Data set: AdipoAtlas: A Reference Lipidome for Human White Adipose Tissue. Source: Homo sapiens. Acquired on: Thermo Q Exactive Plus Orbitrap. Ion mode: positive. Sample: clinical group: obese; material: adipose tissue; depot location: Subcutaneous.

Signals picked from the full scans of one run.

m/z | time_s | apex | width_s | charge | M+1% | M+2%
181.108 | 89 | 2.9e5 | 3 | - | - | -
219.135 | 89 | 2.9e5 | 3 | - | - | -
202.109 | 89 | 2.9e5 | 5 | - | - | -
169.108 | 89 | 2.6e5 | 5 | - | - | -
208.156 | 89 | 2.6e5 | 3 | - | - | -
233.151 | 89 | 2.5e5 | 7 | - | - | -
745.514 | 89 | 2.4e5 | 26 | - | - | -
246.243 | 90 | 5.0e5 | 14 | - | - | -
448.839 | 90 | 3.3e5 | 13 | 2 | 31 | -
788.520 | 90 | 2.2e5 | 13 | - | - | -
498.866 | 90 | 2.0e5 | 11 | - | - | -
766.538 | 91 | 2.2e6 | 15 | 1 | 46 | 7
810.565 | 91 | 8.2e5 | 15 | - | - | -
198.149 | 91 | 6.0e5 | 7 | - | - | -
936.705 | 91 | 4.8e5 | 11 | 1 | 56 | -
216.160 | 91 | 4.5e5 | 5 | - | - | -
770.570 | 91 | 3.8e5 | 15 | 1 | 51 | -
484.850 | 91 | 3.4e5 | 14 | - | - | -
592.354 | 91 | 3.4e5 | 12 | - | - | -
783.564 | 91 | 3.2e5 | 15 | 1 | 46 | -
772.586 | 91 | 2.8e5 | 10 | - | - | -
382.244 | 91 | 2.5e5 | 6 | - | - | -
434.824 | 91 | 2.4e5 | 12 | - | - | -
898.610 | 91 | 2.3e5 | 12 | - | - | -
808.548 | 91 | 2.0e5 | 18 | - | - | -
505.892 | 91 | 4.8e5 | 13 | 2 | 36 | -
758.526 | 91 | 4.7e5 | 31 | - | - | -
171.065 | 91 | 3.5e5 | 10 | - | - | -
504.309 | 91 | 3.4e5 | 10 | - | - | -
827.591 | 91 | 2.5e5 | 15 | 1 | 75 | -
371.265 | 91 | 2.4e5 | 19 | - | - | -
155.054 | 91 | 2.3e5 | 11 | - | - | -
502.293 | 91 | 2.1e5 | 13 | - | - | -
470.834 | 92 | 1.2e6 | 13 | - | - | -
374.239 | 92 | 4.2e5 | 15 | - | - | -
283.202 | 92 | 2.8e5 | 15 | - | - | -
782.533 | 92 | 2.6e5 | 9 | - | - | -
922.631 | 92 | 2.4e5 | 11 | - | - | -
288.688 | 92 | 2.2e5 | 4 | - | - | -
484.348 | 93 | 6.9e5 | 15 | - | - | -
